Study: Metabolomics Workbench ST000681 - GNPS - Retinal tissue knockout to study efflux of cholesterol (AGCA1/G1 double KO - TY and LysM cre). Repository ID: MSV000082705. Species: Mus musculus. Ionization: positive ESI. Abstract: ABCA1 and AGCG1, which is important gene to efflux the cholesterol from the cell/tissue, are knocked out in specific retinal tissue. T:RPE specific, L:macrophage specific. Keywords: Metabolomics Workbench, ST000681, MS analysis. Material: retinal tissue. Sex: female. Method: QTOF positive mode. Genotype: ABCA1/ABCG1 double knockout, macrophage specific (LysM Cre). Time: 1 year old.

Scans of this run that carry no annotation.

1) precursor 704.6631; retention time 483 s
strong (>30%): 704.6642 579.5345 694.5449
medium (5-30%): 684.2006 59.0638 683.5019 684.5041
weak (<5%): 678.6556 668.5337 429.0911 628.6024 359.0284 684.5663 668.5953

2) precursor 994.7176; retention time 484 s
strong (>30%): 704.6649 994.7277 579.5340
medium (5-30%): 694.5468 684.2018 704.5905 184.0732 683.5044
weak (<5%): 684.5064 668.5298 429.0883 628.5982 678.6445

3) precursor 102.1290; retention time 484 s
strong (>30%): 102.1291 60.0477
medium (5-30%): 60.0839
weak (<5%): 58.0679 74.0999 57.0744

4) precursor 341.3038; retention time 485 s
strong (>30%): 151.0284 149.0238 150.0275
medium (5-30%): 341.3056 281.1675 207.0915 206.0887
weak (<5%): 281.2221 281.1966 239.0039 211.0891

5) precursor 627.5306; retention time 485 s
strong (>30%): 602.5861 301.1420 262.2530 540.5363 627.5369
medium (5-30%): 579.5292 579.2949 280.2652
weak (<5%): 341.3066 250.2522 584.5715 314.2742 579.6777 311.2978

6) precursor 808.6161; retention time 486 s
strong (>30%): 808.6152 643.5554 732.5808 663.5812
medium (5-30%): 389.3063 663.4515 341.3068 628.5432 420.3259 646.5485 342.3080 752.5541 551.3289 667.6071

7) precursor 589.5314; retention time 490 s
strong (>30%): 553.4587 59.0631
medium (5-30%): 569.4256 531.4669 589.5333 535.5179 553.5291 265.2707 569.4972 553.4169 264.2717 569.3245 571.5516 569.3711

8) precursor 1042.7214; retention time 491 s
strong (>30%): 1042.7180
medium (5-30%): 1020.7391 983.6469 859.6542
weak (<5%): 184.0736 1039.3911

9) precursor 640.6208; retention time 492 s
strong (>30%): 640.6198 590.5834 622.6104 608.5938
medium (5-30%): 264.2685 250.2529 282.2782 572.5756 608.3827
weak (<5%): 320.3309 591.5814 573.5490 608.5038 604.6183

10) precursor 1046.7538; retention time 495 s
strong (>30%): 1046.7524
medium (5-30%): 184.0733 1043.4147
weak (<5%): 736.5257 125.0005 184.9614 550.3268

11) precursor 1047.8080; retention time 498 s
strong (>30%): 184.0743 1044.4149
medium (5-30%): 185.0769 1030.7823 651.5349 282.2808 972.7426
weak (<5%): 737.5286 125.0012

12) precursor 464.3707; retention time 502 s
strong (>30%): 74.0987
